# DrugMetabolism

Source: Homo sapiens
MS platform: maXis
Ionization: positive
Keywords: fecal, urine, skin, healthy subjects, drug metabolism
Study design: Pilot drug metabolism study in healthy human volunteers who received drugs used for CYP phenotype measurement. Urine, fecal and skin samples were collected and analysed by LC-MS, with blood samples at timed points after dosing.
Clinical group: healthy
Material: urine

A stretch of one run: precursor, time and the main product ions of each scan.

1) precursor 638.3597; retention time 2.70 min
strong (>30%): 638.361
medium (5-30%): 214.084 232.091 303.164 313.150 331.163 444.245 486.306 543.330 632.028

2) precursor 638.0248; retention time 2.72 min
strong (>30%): 638.023
medium (5-30%): 159.106 232.092 313.145 331.164 469.270 486.302 543.327 613.367 632.689

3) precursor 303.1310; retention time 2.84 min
strong (>30%): 303.135
medium (5-30%): 180.100 185.125 189.089 190.979 200.105 215.113 245.128 274.131 283.103

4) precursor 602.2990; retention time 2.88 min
strong (>30%): 204.086
medium (5-30%): 126.051 138.052 168.063 186.073 205.087 222.096 283.244 284.245
weak (<5%): 602.300

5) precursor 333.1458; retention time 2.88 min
strong (>30%): 182.061 333.146
medium (5-30%): 150.088 151.096 152.087 300.167
weak (<5%): 120.077 149.057 168.101 183.065

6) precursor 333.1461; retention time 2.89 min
strong (>30%): 333.146
medium (5-30%): 150.089 152.087 182.062 300.166
weak (<5%): 120.077 149.057 151.096 168.100 183.065

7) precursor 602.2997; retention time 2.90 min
strong (>30%): 204.086
medium (5-30%): 126.051 138.052 144.065 168.063 186.075 205.090 222.094 283.240 331.227

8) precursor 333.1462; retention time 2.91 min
strong (>30%): 333.146
medium (5-30%): 150.089 152.088 182.062 300.166
weak (<5%): 120.077 149.056 151.095 168.101 183.065

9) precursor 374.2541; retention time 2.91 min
strong (>30%): 374.255
medium (5-30%): 149.056 171.137 197.112 372.240
weak (<5%): 161.136 167.109 197.153 254.018 297.169

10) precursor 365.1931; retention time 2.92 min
strong (>30%): 365.193
medium (5-30%): 171.080 219.086 254.154 269.190 313.217 317.189 331.225
weak (<5%): 123.076 295.202

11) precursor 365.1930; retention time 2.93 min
strong (>30%): 365.193
medium (5-30%): 147.112 171.084 219.090 251.183 254.158 302.159 317.188 331.231 363.215

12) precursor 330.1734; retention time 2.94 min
strong (>30%): 149.057 313.145 328.212 330.171
medium (5-30%): 121.099 125.092 182.060 217.121 235.134 283.207

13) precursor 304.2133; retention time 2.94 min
strong (>30%): 304.212
medium (5-30%): 85.024 145.098 161.045 180.097 267.124
weak (<5%): 144.100 163.110 211.063 245.135

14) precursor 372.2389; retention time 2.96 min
strong (>30%): 372.237
medium (5-30%): 175.105 193.120 195.138 263.128 290.182
weak (<5%): 153.128 237.184 297.166 313.230

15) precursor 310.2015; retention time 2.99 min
strong (>30%): 310.202
medium (5-30%): 85.024 157.048 251.127
weak (<5%): 121.096 130.062 144.099 252.130 287.209 291.115

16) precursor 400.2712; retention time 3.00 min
strong (>30%): 400.270
medium (5-30%): 161.130
weak (<5%): 121.096 179.133 197.153 198.184 221.173 239.158 245.119 338.109

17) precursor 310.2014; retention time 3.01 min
strong (>30%): 310.202
medium (5-30%): 85.023 157.047 251.128
weak (<5%): 105.067 121.098 131.084 144.099 149.092 252.131

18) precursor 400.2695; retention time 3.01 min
strong (>30%): 400.270
medium (5-30%): 197.153
weak (<5%): 139.108 167.109 175.141 179.144 199.023 200.056 205.158 221.150

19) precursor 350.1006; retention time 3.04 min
strong (>30%): 141.016 157.039 159.032 194.066
medium (5-30%): 113.019 205.017 264.084 265.018 313.223 331.225

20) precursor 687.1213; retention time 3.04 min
strong (>30%): 199.021 355.056 357.053
medium (5-30%): 350.102 352.043 353.047 356.059
weak (<5%): 274.031 352.098 353.095

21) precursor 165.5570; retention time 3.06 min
strong (>30%): 84.954 118.998 120.075 121.090 128.976 136.068 139.111 143.994 156.045

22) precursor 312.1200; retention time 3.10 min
strong (>30%): 310.202
medium (5-30%): 85.023 121.098 149.094 251.128 312.120
weak (<5%): 79.049 144.099 150.097 252.130

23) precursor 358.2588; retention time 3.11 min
strong (>30%): 358.258
medium (5-30%): 81.065 137.131 144.100 281.176 356.254
weak (<5%): 93.064 109.057 179.140 356.224

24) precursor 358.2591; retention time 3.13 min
strong (>30%): 358.262
medium (5-30%): 85.023 125.034 137.130 161.127 163.074 221.054 276.114 340.183 356.252

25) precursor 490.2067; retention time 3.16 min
strong (>30%): 169.063 229.084 314.178 490.211
medium (5-30%): 112.072 162.110 230.085 313.141 315.184 405.127

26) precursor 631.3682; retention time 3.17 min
strong (>30%): 401.307 419.316 420.310
medium (5-30%): 365.293 413.288 431.298 437.321 466.319 578.336 595.345

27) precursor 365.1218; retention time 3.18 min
strong (>30%): 199.020 365.126
medium (5-30%): 171.136 182.016 189.087 200.031 231.102 347.178 348.183 363.172

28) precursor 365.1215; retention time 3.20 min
strong (>30%): 94.024 189.092 195.078 199.021 239.080 255.161 292.214 301.186 363.152 363.218

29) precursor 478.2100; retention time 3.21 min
strong (>30%): 302.175 303.184
medium (5-30%): 165.095 283.170 300.165 301.163 304.188 313.145 380.331 444.144

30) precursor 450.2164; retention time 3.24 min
strong (>30%): 257.156 274.182 275.164 450.218
medium (5-30%): 186.971 211.111 229.123 255.197 255.220 433.185

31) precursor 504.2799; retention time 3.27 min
strong (>30%): 328.247 504.280
medium (5-30%): 177.040 229.181 240.168 327.147 332.206 338.406 383.129 443.142

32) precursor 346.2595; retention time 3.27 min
strong (>30%): 346.259
medium (5-30%): 85.024 102.086 124.116 145.044 157.098 241.139 251.075 263.197 269.173

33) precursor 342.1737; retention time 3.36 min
strong (>30%): 199.078 283.099 342.174
medium (5-30%): 85.022 163.068 181.066 219.173 220.175 284.102 323.189

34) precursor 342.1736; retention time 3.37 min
strong (>30%): 283.099 342.173
medium (5-30%): 85.021 161.093 181.068 199.080 219.175 284.105
weak (<5%): 107.041 306.176

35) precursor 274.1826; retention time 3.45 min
strong (>30%): 137.129 161.131 179.143 257.157
medium (5-30%): 95.081 135.113 180.145 197.154 258.161 274.181

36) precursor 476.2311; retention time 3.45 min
strong (>30%): 163.146 283.173 300.198 476.236
medium (5-30%): 164.150 205.160 223.169 284.177 301.196 459.199

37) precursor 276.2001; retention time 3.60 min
strong (>30%): 181.156 259.173 260.175
medium (5-30%): 81.064 139.142 163.147 182.159 214.131 250.947 276.199

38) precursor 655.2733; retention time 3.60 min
strong (>30%): 655.279
medium (5-30%): 234.919 259.906 337.112 338.103 384.176 462.274 533.190 564.623 595.272

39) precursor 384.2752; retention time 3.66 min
strong (>30%): 384.272
medium (5-30%): 142.941 144.988 163.148 181.155 325.205
weak (<5%): 300.938 323.884 325.242 365.223

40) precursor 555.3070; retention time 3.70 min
strong (>30%): 183.133 221.011 321.112 333.206 337.108 361.206 381.913 451.070 506.014 520.680

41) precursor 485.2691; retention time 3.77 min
strong (>30%): 162.111 485.268
medium (5-30%): 163.116 426.199
weak (<5%): 309.189 311.220 384.881 402.096 422.785 427.201

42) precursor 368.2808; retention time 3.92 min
strong (>30%): 368.280
medium (5-30%): 85.028 304.035 366.143
weak (<5%): 85.009 147.108 207.172 214.993 246.988 349.231

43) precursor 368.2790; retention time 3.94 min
strong (>30%): 368.280
medium (5-30%): 85.024 189.165 233.922 244.871 246.907 306.999 309.210 335.160 366.147

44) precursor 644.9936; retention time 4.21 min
strong (>30%): 95.080 262.959 332.181 351.032 445.227 527.991 559.455 573.276 576.091 629.092

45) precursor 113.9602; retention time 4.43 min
strong (>30%): 113.960
medium (5-30%): 90.944

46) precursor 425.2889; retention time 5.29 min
strong (>30%): 425.285
medium (5-30%): 181.986 190.919 218.107 307.217 365.135 385.039
weak (<5%): 287.168 329.961 365.276

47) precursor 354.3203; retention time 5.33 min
strong (>30%): 331.303
medium (5-30%): 81.998 103.071 149.097 177.133 265.845 313.292 332.309 349.324 354.317

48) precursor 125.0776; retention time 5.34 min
strong (>30%): 115.960

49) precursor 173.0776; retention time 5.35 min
strong (>30%): 173.076
medium (5-30%): 133.920 148.959
weak (<5%): 130.061

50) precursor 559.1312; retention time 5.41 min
strong (>30%): 559.133
medium (5-30%): 223.068 356.077 371.101 372.108 373.098 374.097
weak (<5%): 224.064 299.075 357.075

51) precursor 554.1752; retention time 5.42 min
strong (>30%): 223.063 299.061 355.069 356.070 371.102
medium (5-30%): 281.051 297.083 357.066 372.106 373.095

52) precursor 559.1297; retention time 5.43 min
strong (>30%): 559.128
medium (5-30%): 223.061 224.065 225.046 300.061 301.065 358.065 371.105 373.107
weak (<5%): 374.095

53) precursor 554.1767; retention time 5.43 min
strong (>30%): 223.062 299.063 355.071 356.075 371.102
medium (5-30%): 225.039 285.009 372.098 373.102 551.631

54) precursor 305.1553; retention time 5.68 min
strong (>30%): 305.157
medium (5-30%): 113.055 154.939 165.091 181.103 219.051 239.877 266.893 280.902 298.879

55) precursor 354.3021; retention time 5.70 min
strong (>30%): 313.294 331.301 332.305
medium (5-30%): 77.001 101.037 103.053 125.130 131.081 295.279 296.274

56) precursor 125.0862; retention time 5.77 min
strong (>30%): 115.959 125.084
medium (5-30%): 83.056 84.052 116.967

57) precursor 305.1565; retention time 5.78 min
strong (>30%): 305.158
medium (5-30%): 247.151 252.907 262.887 280.895 299.891 303.116
weak (<5%): 244.881 300.895 303.231

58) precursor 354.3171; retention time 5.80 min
strong (>30%): 313.295 331.306 354.315
medium (5-30%): 103.068 135.082 147.080 155.124 277.884 332.311 333.309

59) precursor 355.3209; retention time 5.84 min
strong (>30%): 313.291 331.302
medium (5-30%): 76.998 113.128 115.963 135.106 147.080 314.295 332.305 351.318

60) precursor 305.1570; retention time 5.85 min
strong (>30%): 305.155
medium (5-30%): 145.083 213.878 221.879 236.896 252.889 262.894 272.911 280.898 282.897
